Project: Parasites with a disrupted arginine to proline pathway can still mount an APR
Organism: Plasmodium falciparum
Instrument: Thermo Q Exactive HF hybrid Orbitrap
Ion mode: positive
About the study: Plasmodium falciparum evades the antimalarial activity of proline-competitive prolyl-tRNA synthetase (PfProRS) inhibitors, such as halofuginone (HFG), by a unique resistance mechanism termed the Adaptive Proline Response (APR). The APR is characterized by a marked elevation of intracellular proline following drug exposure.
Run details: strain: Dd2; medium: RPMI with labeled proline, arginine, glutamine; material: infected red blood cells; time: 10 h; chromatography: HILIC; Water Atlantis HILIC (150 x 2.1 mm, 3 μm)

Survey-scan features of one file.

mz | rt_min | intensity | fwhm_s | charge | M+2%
118.065 | 4.89 | 1.1e6 | 3 | - | -
187.218 | 4.89 | 7.3e5 | 3 | - | -
286.273 | 4.89 | 5.0e5 | 16 | 1 | -
286.310 | 4.89 | 4.4e5 | 2 | - | -
368.424 | 4.89 | 2.8e6 | 2 | 1 | 5
300.289 | 4.89 | 2.5e6 | 2 | 1 | 89
354.236 | 4.89 | 4.0e5 | 4 | - | -
256.175 | 4.89 | 3.9e5 | 7 | - | -
352.239 | 4.90 | 1.1e6 | 4 | - | -
200.237 | 4.90 | 1.1e6 | 2 | - | -
382.286 | 4.90 | 5.2e5 | 4 | 1 | 34
185.965 | 4.90 | 3.7e5 | 3 | - | -
198.185 | 4.91 | 3.5e6 | 2 | - | -
158.027 | 4.91 | 2.7e6 | 6 | - | -
358.367 | 4.92 | 3.4e6 | 3 | 1 | 3
118.065 | 4.92 | 9.6e5 | 2 | - | -
259.282 | 4.92 | 7.2e5 | 3 | - | -
340.393 | 4.92 | 5.4e5 | 2 | - | -
244.263 | 4.92 | 2.9e6 | 5 | 1 | -
376.356 | 4.92 | 2.4e6 | 5 | 1 | 4
214.253 | 4.92 | 1.7e6 | 2 | - | -
200.237 | 4.92 | 1.3e6 | 2 | 1 | -
363.308 | 4.92 | 4.2e5 | 9 | - | -
164.056 | 4.92 | 3.9e5 | 7 | - | -
344.211 | 4.93 | 2.4e6 | 2 | 1 | 3
239.148 | 4.93 | 1.4e6 | 8 | - | -
348.289 | 4.93 | 3.6e6 | 3 | 1 | 3
499.056 | 4.93 | 8.2e5 | 32 | - | -
362.304 | 4.94 | 1.8e6 | 8 | - | -
300.325 | 4.94 | 2.6e6 | 2 | 1 | -
312.362 | 4.94 | 1.7e6 | 2 | 1 | -
302.305 | 4.94 | 9.8e5 | 3 | 1 | -
79.568 | 4.94 | 7.2e5 | 2 | - | -
330.336 | 4.94 | 5.9e5 | 2 | 1 | -
79.569 | 4.94 | 5.3e5 | 2 | - | -
234.221 | 4.94 | 5.1e5 | 2 | 1 | -
198.185 | 4.95 | 3.6e6 | 3 | - | -
388.320 | 4.95 | 1.1e6 | 4 | 1 | -
245.185 | 4.95 | 5.7e5 | 3 | - | -
168.065 | 4.95 | 5.4e5 | 7 | - | -
